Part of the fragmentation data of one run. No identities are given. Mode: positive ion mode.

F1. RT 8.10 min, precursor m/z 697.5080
[697.5004,100]  [637.4911,12]  [638.4797,12]  [637.4646,9]  [604.5359,2]  [635.5029,1]  [617.4507,1]  [288.0605,1]  [462.3803,1]  [358.1754,1]  [385.1926,1]  [639.4793,1]  [125.0929,1]  [105.0678,1]  [691.4587,1]  [654.5214,1]  [678.5143,1]  [197.0625,1]  [270.2827,1]  [321.1654,1]  [162.1396,1]  [221.0970,1]  [610.2888,1]  [261.1245,1]  [679.3466,1]  [203.0157,1]  [426.2393,1]  [469.3521,1]

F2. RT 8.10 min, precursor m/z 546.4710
[276.2694,100]  [252.2305,84]  [528.4814,57]  [510.4637,47]  [529.4783,34]  [277.2726,32]  [511.4754,16]  [259.2368,15]  [294.2788,15]  [262.2536,14]  [348.2808,14]  [482.4785,13]  [499.4825,12]  [253.2338,12]  [259.2509,11]  [290.2511,10]  [498.4557,10]  [498.4815,10]  [348.2964,9]  [482.4591,7]  [123.1162,7]  [294.2590,6]  [483.4760,6]  [263.2579,6]  [500.4897,6]  [377.3625,5]  [455.4559,5]  [467.4590,5]

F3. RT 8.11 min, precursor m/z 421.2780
[375.3081,100]  [251.1790,56]  [376.3111,35]  [155.0908,18]  [291.2028,18]  [291.2194,16]  [197.1346,15]  [157.1020,14]  [283.2422,14]  [185.1304,12]  [181.1047,11]  [249.1600,11]  [337.2219,10]  [252.1854,10]  [183.1219,10]  [155.0791,10]  [340.7649,9]  [193.1000,9]  [235.1438,9]  [323.1963,9]  [221.1362,8]  [209.1367,8]  [338.2090,7]  [331.2601,7]  [195.1145,7]  [337.2048,7]  [170.0976,7]  [292.2050,7]

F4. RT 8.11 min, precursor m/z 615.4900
[615.4984,100]  [335.2537,9]  [179.1417,8]  [577.4536,7]  [600.5190,7]  [599.5156,7]  [261.2252,6]  [81.0661,5]  [279.2350,5]  [263.2505,5]  [523.4503,5]  [489.4328,5]  [399.3217,4]  [311.2949,4]  [133.0867,4]  [559.4089,4]  [519.3931,4]  [255.1992,4]  [518.3866,3]  [608.4835,3]  [282.0561,3]  [356.2820,3]  [147.1193,3]  [525.4744,3]  [217.1911,3]  [277.2219,3]  [159.1197,3]  [596.0121,3]

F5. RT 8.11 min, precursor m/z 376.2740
[251.1790,100]  [252.1808,25]  [155.0868,22]  [197.1326,17]  [361.2856,13]  [291.2079,10]  [157.0992,10]  [223.1488,10]  [169.1006,9]  [195.1164,8]  [293.2221,7]  [249.1642,7]  [235.1469,6]  [209.1347,6]  [305.2324,6]  [183.1134,5]  [224.1578,4]  [181.0992,4]  [81.0698,4]  [159.1161,4]

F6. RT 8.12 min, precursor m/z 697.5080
[637.4617,100]  [638.4821,66]  [637.4927,62]  [639.4865,35]  [421.2426,16]  [264.2641,16]  [263.1177,14]  [609.9987,13]  [197.1304,12]  [204.1196,12]  [416.2428,11]  [574.4208,10]  [615.5162,9]  [265.1251,9]  [636.5717,9]  [344.3146,9]  [461.3770,8]  [663.6364,8]  [261.1751,8]  [333.2650,8]  [282.2890,8]  [369.3369,8]  [664.4595,7]  [682.5986,7]  [357.2329,7]  [418.2838,7]  [426.3077,7]  [179.1763,7]

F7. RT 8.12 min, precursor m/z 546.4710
[276.2686,100]  [528.4878,50]  [252.2320,45]  [277.2662,25]  [482.4662,22]  [510.4702,18]  [348.2858,15]  [529.4648,13]  [510.4969,12]  [528.4580,10]  [510.4524,10]  [483.4790,9]  [280.2672,9]  [294.2916,8]  [171.1150,8]  [442.4600,8]  [268.1801,7]  [105.0752,7]  [253.2220,7]  [498.4792,7]  [253.2374,7]  [234.2128,7]  [259.2434,7]  [546.4631,7]  [262.2499,7]  [294.2756,6]  [499.4700,6]  [366.3057,6]

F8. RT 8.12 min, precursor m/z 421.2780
[375.3109,100]  [181.0984,98]  [291.2120,89]  [251.1814,74]  [175.1524,54]  [195.1194,46]  [185.1393,42]  [376.3073,42]  [375.2951,41]  [79.0485,37]  [248.1550,32]  [155.0916,32]  [182.1001,30]  [207.1082,29]  [321.2585,28]  [337.2227,27]  [405.2712,27]  [223.1511,27]  [338.2158,26]  [305.2316,26]  [293.2128,26]  [199.1527,25]  [197.1376,24]  [249.1741,23]  [179.0805,22]  [277.1960,22]  [297.1922,21]  [237.1685,21]

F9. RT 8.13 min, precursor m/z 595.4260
[595.4313,100]  [277.1575,70]  [565.4310,46]  [533.4006,43]  [309.1851,37]  [295.1682,30]  [145.0666,28]  [315.2328,28]  [188.1073,25]  [566.4504,20]  [67.0564,19]  [281.1885,17]  [143.0859,17]  [241.1582,17]  [235.1159,16]  [316.2337,16]  [579.4435,15]  [547.4027,14]  [249.1658,14]  [338.2158,14]  [107.0846,13]  [315.2119,13]  [135.0834,13]  [209.1043,13]  [239.1397,13]  [327.1981,13]  [249.1786,12]  [207.0974,12]

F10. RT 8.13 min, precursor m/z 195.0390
[138.0681,100]  [139.0713,14]  [115.9692,13]  [165.0696,11]  [155.0934,10]  [105.0728,9]  [154.1041,9]  [180.1012,8]  [156.0667,7]  [110.0771,7]  [135.0434,7]  [155.0857,6]  [178.0869,5]  [180.0910,5]  [141.0788,5]  [113.9686,4]

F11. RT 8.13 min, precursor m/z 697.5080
[697.5019,100]  [637.4810,25]  [638.4911,11]  [359.2462,3]  [639.4797,2]  [680.6123,2]  [161.1313,2]  [678.6291,2]  [666.4789,2]  [327.2310,2]  [497.3360,2]  [557.4482,2]  [405.3546,2]  [663.4666,2]  [385.1796,2]  [418.2267,2]  [279.1744,2]  [385.1956,2]  [159.0631,2]  [678.5360,2]  [665.4668,2]  [128.0757,2]  [422.1758,2]  [311.1639,2]  [165.0870,2]  [301.2926,2]  [402.2053,2]  [145.0716,2]

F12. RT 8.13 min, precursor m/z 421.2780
[375.3083,100]  [251.1792,94]  [291.2083,92]  [376.3090,54]  [155.0824,28]  [184.1219,23]  [274.1934,22]  [377.3112,22]  [299.1708,20]  [237.1497,19]  [181.1043,19]  [221.1331,18]  [207.1191,18]  [403.3097,17]  [263.0734,17]  [171.1234,16]  [252.1774,15]  [403.3343,14]  [237.1653,14]  [156.0903,14]  [209.1249,13]  [305.2066,13]  [392.3546,13]  [189.1294,12]  [376.2107,12]  [165.0953,12]  [337.2097,12]  [353.2500,12]

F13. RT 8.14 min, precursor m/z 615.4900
[615.4824,100]  [577.4497,47]  [179.1466,46]  [335.2507,35]  [599.4977,28]  [177.1176,21]  [525.4642,20]  [501.3863,18]  [277.2183,14]  [353.3189,14]  [613.4969,14]  [336.1872,12]  [533.4511,12]  [106.0727,12]  [300.1282,12]  [517.7308,12]  [135.1228,12]  [575.3915,11]  [597.5146,11]  [541.4646,10]  [231.1500,10]  [339.2801,10]  [577.3993,10]  [133.0811,9]  [267.0912,9]  [163.1502,9]  [243.1814,9]  [385.3496,9]

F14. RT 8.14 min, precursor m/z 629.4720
[629.4750,100]  [317.2093,4]  [373.2337,3]  [374.2375,1]  [375.2574,1]  [318.2146,1]

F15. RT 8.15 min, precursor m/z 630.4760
[630.4802,100]  [317.2089,13]  [373.2343,3]  [373.2188,3]  [373.2524,3]  [318.2142,2]  [375.2585,2]  [374.2357,2]  [165.1324,1]  [97.1060,1]  [618.5764,1]

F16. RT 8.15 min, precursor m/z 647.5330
[647.5413,100]  [605.4045,7]  [606.4197,7]  [607.4453,5]  [311.2997,4]  [262.2528,3]  [369.2910,3]  [601.5324,3]  [606.5388,3]  [279.2270,3]  [552.3301,3]  [607.4183,3]  [602.5308,3]  [125.0981,3]  [311.2548,3]  [608.3931,2]  [523.3743,2]  [551.3160,2]  [335.2683,2]  [535.3942,2]  [565.3615,2]  [605.4398,2]  [606.4425,2]  [115.0955,2]  [262.2367,2]  [479.2531,2]  [521.4227,2]  [91.0528,2]

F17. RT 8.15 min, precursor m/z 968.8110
[671.5159,100]  [687.5145,85]  [353.2590,36]  [353.2768,35]  [672.5195,32]  [685.4995,32]  [637.4861,26]

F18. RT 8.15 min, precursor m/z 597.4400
[557.4134,100]  [565.4266,49]  [309.1797,49]  [249.1306,39]  [315.2326,33]  [224.1466,26]  [559.3344,25]  [557.4452,24]  [472.2972,22]  [310.1955,21]  [277.1508,20]  [263.2339,20]  [533.4078,20]  [81.0728,20]  [278.1523,19]  [172.1143,18]  [167.0853,17]  [186.9987,16]  [246.1111,16]  [401.3387,16]  [518.2690,15]  [356.1656,15]  [264.1320,14]  [433.3575,14]  [565.4047,14]  [241.1563,14]  [249.1668,13]  [516.2883,13]

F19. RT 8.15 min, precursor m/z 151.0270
[123.0825,100]  [115.9631,42]  [105.0739,38]  [95.0919,34]  [95.0836,33]  [67.0556,22]  [107.0485,17]  [74.9398,15]  [136.0439,11]  [137.0560,10]  [125.0553,8]  [117.9598,8]  [88.0054,8]  [133.9804,8]  [98.9607,7]  [109.0651,7]  [135.9764,7]  [126.0601,6]  [140.9762,6]  [76.9346,6]  [116.9729,6]  [133.9697,5]  [108.0602,5]

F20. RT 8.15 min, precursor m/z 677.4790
[677.4744,100]  [635.4837,21]  [637.4253,19]  [675.5194,14]  [337.2268,13]  [675.5419,12]  [660.6387,11]  [636.3912,8]  [638.4403,8]  [637.4908,7]  [238.1155,7]  [333.2018,7]  [381.2956,7]  [422.2570,7]  [335.1925,6]  [387.2221,6]  [241.0806,6]  [391.2339,6]  [645.5167,6]  [630.6274,6]  [545.4147,6]  [107.0855,5]  [338.2433,5]  [379.2888,5]  [397.3168,5]  [335.2660,5]  [175.1471,5]  [393.2632,5]

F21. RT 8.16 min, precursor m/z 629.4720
[629.4755,100]  [317.2077,4]  [373.2368,2]  [374.2406,1]  [613.4727,1]  [313.2772,1]  [587.4999,1]

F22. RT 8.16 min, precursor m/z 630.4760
[630.4807,100]  [373.2348,11]  [317.2094,10]  [318.2093,4]  [589.4413,3]  [375.2559,2]  [319.2186,2]  [590.4423,2]  [93.0695,1]  [374.2469,1]  [615.4995,1]  [313.2733,1]

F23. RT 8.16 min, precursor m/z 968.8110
[671.5103,100]  [687.4937,78]  [354.2693,74]  [688.5199,63]  [687.5350,62]  [672.5419,56]  [353.2715,55]  [351.2522,50]  [637.4875,40]  [638.4794,40]  [685.4835,35]  [639.4943,34]  [658.5399,30]  [355.0642,29]

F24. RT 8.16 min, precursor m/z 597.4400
[557.4167,100]  [558.4283,72]  [565.4395,23]  [309.1858,18]  [472.2845,18]  [278.1666,17]  [165.1682,16]  [133.1058,15]  [401.2019,15]  [171.0800,14]  [556.4238,14]

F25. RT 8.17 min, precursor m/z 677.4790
[337.2402,100]  [337.2260,89]  [660.6341,88]  [393.2593,87]  [514.5037,51]  [428.2956,49]  [652.4702,49]  [616.4868,47]  [393.2822,42]  [427.3470,39]  [635.5120,38]  [394.2545,35]  [634.5161,35]  [380.1945,34]  [294.0882,32]  [207.1323,30]  [649.5350,29]  [99.0862,29]  [630.6125,28]  [460.9481,28]  [563.3961,27]  [441.2021,27]  [203.1616,26]  [235.1176,26]  [338.2441,25]  [339.1651,25]  [321.1755,24]  [343.1696,24]

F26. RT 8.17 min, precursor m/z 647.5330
[647.5356,100]  [606.4190,15]  [605.4092,13]  [262.2546,10]  [607.4433,9]  [351.2979,5]  [262.2403,5]  [617.5008,5]  [618.5084,5]  [181.1577,4]  [81.0719,4]  [576.4487,3]  [621.4725,3]  [237.1902,3]  [470.3888,3]  [321.2458,2]  [335.2683,2]  [183.0020,2]  [257.1830,2]  [293.2149,2]  [476.3635,2]  [259.1355,2]  [517.3912,2]  [151.0637,2]  [311.2740,2]  [313.2739,2]  [476.0124,2]  [599.5016,2]

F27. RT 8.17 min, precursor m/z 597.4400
[557.4123,100]  [315.2299,45]  [558.4303,26]  [145.0682,17]  [146.0542,15]  [543.4709,15]  [134.0881,14]  [294.2502,13]  [183.1064,13]  [191.0887,12]  [261.1576,12]  [91.0582,12]  [280.1751,11]  [402.2102,11]  [567.4550,10]  [536.4227,10]  [281.0506,10]  [311.2033,10]  [297.1856,9]  [309.1804,9]

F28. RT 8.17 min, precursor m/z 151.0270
[123.0791,100]  [115.9650,51]  [95.0849,36]  [117.9598,32]  [98.9608,18]  [124.9643,8]  [140.9734,8]  [67.0512,7]  [133.9723,7]  [137.9621,7]  [88.0045,7]  [69.9974,6]  [126.9605,6]  [83.0508,6]  [104.9609,6]  [106.0734,5]  [100.9528,4]  [95.0524,4]  [105.0699,4]

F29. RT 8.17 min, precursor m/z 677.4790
[337.2402,100]  [393.2653,50]  [337.2159,43]  [303.1748,38]  [440.1840,35]  [123.0879,35]  [394.2676,33]  [381.2996,32]  [539.3915,32]  [637.4449,31]  [456.3012,31]  [596.3465,30]  [643.4843,30]  [264.2423,30]  [398.3189,29]  [636.3851,29]  [631.6780,28]  [172.0907,26]  [305.0465,26]  [335.2118,26]  [348.2409,26]  [362.2936,25]  [308.2661,25]  [393.2408,23]  [150.1467,23]  [262.2348,22]  [382.3641,22]  [207.1391,21]

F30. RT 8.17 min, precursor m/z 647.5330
[605.4163,100]  [606.4138,85]  [339.2866,45]  [337.2684,44]  [608.3156,39]  [605.5037,36]  [608.4559,28]  [605.4414,28]  [617.5098,26]  [245.2304,25]  [293.2424,23]  [606.5463,20]  [203.1404,20]  [614.6622,19]  [318.2611,17]  [263.2517,17]  [93.0714,16]  [163.1278,16]  [355.2892,16]  [607.4368,14]  [366.2184,14]  [123.1149,14]  [628.6108,14]  [251.2391,13]  [394.2090,13]  [81.0657,12]  [607.5536,12]  [607.4050,12]

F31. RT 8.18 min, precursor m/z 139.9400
[121.0662,100]  [137.0619,85]  [98.9587,39]  [100.9574,37]  [87.9309,21]  [110.1343,21]  [67.9444,19]  [116.8568,19]

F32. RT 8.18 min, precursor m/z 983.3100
[355.0697,100]  [281.0510,50]  [341.0183,43]  [356.0732,38]  [429.0875,25]  [357.0672,24]  [266.9993,19]  [343.0168,13]  [282.0487,12]  [430.0897,11]  [342.0171,10]  [223.0629,9]  [431.0865,8]  [371.0987,7]  [283.0495,6]  [268.9977,5]  [267.0117,5]  [372.1009,5]  [73.0467,5]

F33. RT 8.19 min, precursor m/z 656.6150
[638.6104,100]  [639.6139,36]  [282.2816,36]  [620.5991,26]  [375.2444,19]  [376.2546,14]  [280.2668,14]  [637.5976,13]  [283.2810,11]  [317.2200,9]  [640.6257,9]  [264.2656,9]  [637.6362,9]  [640.5885,7]  [617.4115,7]  [356.3549,7]  [656.6175,7]  [486.2148,6]  [573.4660,5]  [467.3712,5]  [621.6115,5]  [317.2014,4]  [311.1649,4]

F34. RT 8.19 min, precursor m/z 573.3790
[318.1114,100]  [317.2102,94]  [317.2584,76]  [535.3792,72]  [217.1663,68]  [319.2881,45]  [277.1652,44]  [555.4855,42]  [263.2561,41]

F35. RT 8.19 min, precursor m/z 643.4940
[593.4576,100]  [309.1830,89]  [605.4226,84]  [612.4750,71]  [277.1594,65]  [611.4548,62]  [611.4808,55]  [255.1741,52]  [594.4673,47]  [309.1950,36]  [310.1886,36]  [327.1905,33]  [253.1278,28]  [328.1952,27]  [256.1784,25]  [295.1704,25]  [221.1406,24]  [235.1490,23]  [281.1907,23]  [249.1578,23]  [278.9179,22]  [613.4626,21]  [281.1559,19]  [264.1421,18]  [561.4305,15]  [245.2284,15]  [224.0693,15]  [265.1784,15]

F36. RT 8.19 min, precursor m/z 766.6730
[502.4129,100]  [599.5046,75]  [600.4976,53]  [484.3945,39]  [614.4758,29]  [500.4030,24]  [236.1608,16]  [429.2690,16]  [724.4902,15]  [482.3885,15]  [502.3797,15]  [504.3200,14]  [503.4171,14]  [592.3676,12]  [513.3876,12]  [562.4327,11]  [379.2581,10]  [754.4968,10]  [147.0843,10]  [735.5750,10]  [273.1903,10]  [504.4024,10]  [102.1275,10]  [501.3921,10]  [749.4683,10]  [698.5444,9]  [170.0585,9]  [251.0731,9]

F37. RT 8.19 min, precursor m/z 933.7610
[311.2939,100]  [653.4689,69]  [283.2636,46]  [654.4688,43]  [375.2508,43]  [581.4615,41]  [638.4826,18]  [639.4972,15]  [335.2236,14]  [171.0850,13]  [617.5255,13]  [479.6555,12]  [488.2578,12]  [558.1826,11]  [385.1982,11]  [637.4703,11]  [652.4659,11]  [603.2874,11]  [841.0539,11]  [654.6729,11]  [871.6132,11]  [617.5499,10]  [852.7556,10]  [250.1679,10]  [820.4102,10]  [132.0862,10]

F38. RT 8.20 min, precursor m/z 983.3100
[355.0701,100]  [341.0178,44]  [281.0516,38]  [356.0710,31]  [357.0683,24]  [266.9988,23]  [429.0889,19]  [342.0210,17]  [282.0508,13]  [430.0877,12]  [371.0998,9]  [343.0155,9]  [267.9982,9]  [223.0647,8]  [207.0316,8]  [431.0866,7]  [268.9977,5]  [73.0479,5]  [283.0487,5]  [445.1286,4]

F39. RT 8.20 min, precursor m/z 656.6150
[638.6138,100]  [639.6093,66]  [282.2762,41]  [620.5939,40]  [300.2899,26]  [264.2725,25]  [621.5970,15]  [283.2846,10]  [317.2089,8]  [398.3644,8]  [656.6209,7]  [637.6453,7]  [602.5756,7]  [266.2654,7]  [217.1778,7]  [299.2069,6]  [637.6118,6]  [252.2835,6]  [640.6262,6]  [356.3526,6]  [376.2572,6]  [467.3694,5]  [245.2290,5]  [265.2761,4]  [318.3037,4]  [459.2878,4]  [91.0570,4]  [149.0620,4]

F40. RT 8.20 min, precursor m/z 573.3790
[317.2007,100]  [242.1871,50]  [535.4065,32]  [243.2118,32]  [263.2480,28]  [317.1236,27]  [267.0031,27]  [145.0998,26]  [237.1179,23]  [135.1096,21]  [293.2497,18]  [247.1040,18]  [271.2516,18]  [473.3543,18]  [355.0779,17]  [219.0715,17]  [349.1406,15]  [390.3475,15]  [120.0858,14]  [485.1232,14]  [492.2857,14]  [221.2182,14]  [224.1079,14]  [131.0507,13]  [299.1871,13]  [337.2612,13]  [261.2486,12]  [81.0667,12]

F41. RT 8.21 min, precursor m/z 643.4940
[643.5004,100]  [605.4209,46]  [611.4680,43]  [309.1877,38]  [593.4590,36]  [594.4543,27]  [595.4601,24]  [612.4865,20]  [310.1874,20]  [283.1712,19]  [603.4489,18]  [612.4626,17]  [255.1862,16]  [277.1633,15]  [277.1506,15]  [197.1299,13]  [145.0632,12]  [165.1313,12]  [613.4595,11]  [255.1684,11]  [207.1232,11]  [277.2164,11]  [284.1733,11]  [341.2062,10]  [126.1367,10]  [544.2737,10]  [195.1843,10]  [171.1191,9]

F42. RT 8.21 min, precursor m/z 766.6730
[599.5055,100]  [502.4112,79]  [482.3834,30]  [533.3391,21]  [501.3987,19]  [484.4106,19]  [623.3974,14]  [245.1520,13]  [613.3430,12]  [503.4134,12]  [705.4521,11]  [600.4895,11]  [483.3893,10]  [502.3835,10]  [392.1553,10]  [500.4030,10]  [734.5872,10]  [723.6019,9]  [390.2243,9]  [395.2106,8]  [255.0773,8]  [429.2883,8]  [720.3575,8]  [473.3455,8]  [108.0742,7]  [380.3381,7]  [418.2645,7]

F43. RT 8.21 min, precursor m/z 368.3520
[326.9695,100]  [267.0005,71]  [326.9506,45]  [327.9655,45]  [266.0464,37]  [330.1696,31]  [355.0741,27]  [73.0453,26]  [79.0575,26]  [353.2445,23]  [285.0690,22]  [340.1613,22]  [293.2172,21]  [178.1342,19]  [163.1512,18]  [199.1446,18]  [88.0810,18]  [142.1142,16]  [163.0082,16]  [82.0713,15]  [165.0237,14]  [213.1246,13]  [213.9612,12]  [228.1853,12]  [285.8911,12]  [329.2447,12]  [350.2919,11]  [106.0750,10]

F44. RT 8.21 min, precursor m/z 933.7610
[653.4804,100]  [283.2610,42]  [311.2889,28]  [654.4646,18]  [275.0920,17]  [931.6982,16]  [639.4893,15]  [581.4576,14]  [337.2406,11]  [637.4535,11]  [649.4366,11]  [339.3028,9]  [637.4878,9]  [583.4630,9]  [917.6651,8]  [223.1402,8]  [914.7728,8]  [378.3284,7]

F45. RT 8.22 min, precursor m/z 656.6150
[638.6060,100]  [639.6140,28]  [282.2830,22]  [640.6216,12]  [620.6137,10]  [637.6415,7]  [300.2932,6]  [264.2651,6]  [318.2969,6]  [656.6058,5]  [301.2937,5]  [637.6146,5]

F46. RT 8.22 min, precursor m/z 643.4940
[643.4894,100]  [605.4194,90]  [309.1824,62]  [611.4614,55]  [277.1634,51]  [593.4705,38]  [306.2902,29]  [593.4464,25]  [309.1954,24]  [612.4739,23]  [67.0552,23]  [342.1953,22]  [327.2079,22]  [335.2909,20]  [295.1765,20]  [277.2259,20]  [199.1075,20]  [209.1288,20]  [279.1715,20]  [515.4441,19]  [603.4628,18]  [108.0864,18]  [249.1636,17]  [199.1427,16]  [196.0855,16]  [278.1633,15]  [205.1042,15]  [518.3903,15]

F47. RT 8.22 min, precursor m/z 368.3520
[267.0001,100]  [285.0988,59]  [355.0595,56]  [353.0970,49]  [326.9724,43]  [133.0824,28]  [225.1309,27]  [328.9643,27]  [306.2024,26]  [263.2457,24]  [160.9884,23]  [128.9708,21]  [327.9759,21]  [340.1322,21]  [286.1074,19]  [329.1648,19]  [328.3104,17]  [302.7726,16]  [166.0050,14]  [277.2135,13]  [322.0825,13]  [192.9950,12]  [73.0501,11]  [245.0302,11]  [268.0148,8]  [111.0620,8]  [267.9913,8]  [284.3202,7]

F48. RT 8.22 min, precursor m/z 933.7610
[653.4618,100]  [439.2137,80]  [654.4605,77]  [311.2880,62]  [582.4460,51]  [311.3085,40]  [283.2657,40]  [639.4406,38]  [533.4357,35]  [639.4821,35]  [656.2933,31]  [653.5007,28]  [253.1564,28]  [291.2076,28]  [639.5308,27]  [366.2595,26]  [581.4556,26]  [249.1595,26]  [637.4657,24]  [797.5278,24]  [597.4906,23]  [276.1560,22]  [539.3339,21]  [627.4974,21]  [599.4969,20]  [599.4626,20]  [890.5341,20]  [294.2322,20]

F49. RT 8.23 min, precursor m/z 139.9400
[98.9635,100]  [100.9603,76]  [98.8809,6]

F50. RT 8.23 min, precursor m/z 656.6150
[638.6072,100]  [282.2775,50]  [639.6159,37]  [637.6397,23]  [620.5991,21]  [300.2872,17]  [637.6083,8]  [621.6064,8]  [264.2684,7]  [301.2902,6]  [640.6227,6]  [283.2825,6]  [83.0868,5]  [252.2766,5]  [590.5859,5]  [265.2524,5]  [293.1533,5]  [318.2937,4]  [238.2364,4]  [356.3406,4]

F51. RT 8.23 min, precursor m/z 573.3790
[436.4100,100]  [317.1949,80]  [133.0918,78]  [183.1395,69]  [533.3538,69]  [317.2076,65]  [72.0426,61]  [319.2318,54]  [316.1884,47]  [535.9713,45]  [211.0929,45]  [266.9994,45]  [378.3283,45]  [317.2425,38]  [318.2137,37]  [401.1707,37]  [486.3362,37]  [135.1099,36]  [363.7754,36]  [159.1126,32]  [123.1221,30]  [497.1189,30]  [555.4788,30]  [265.1763,29]  [136.1169,28]  [354.3274,28]  [545.1944,28]  [131.0864,27]

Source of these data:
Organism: Lecanicillium psalliotae
Acquired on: Xevo TQ MS
Medium: coffee
Strain: H35
Dataset: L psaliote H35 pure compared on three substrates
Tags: Hyperparasite fungi
Accession: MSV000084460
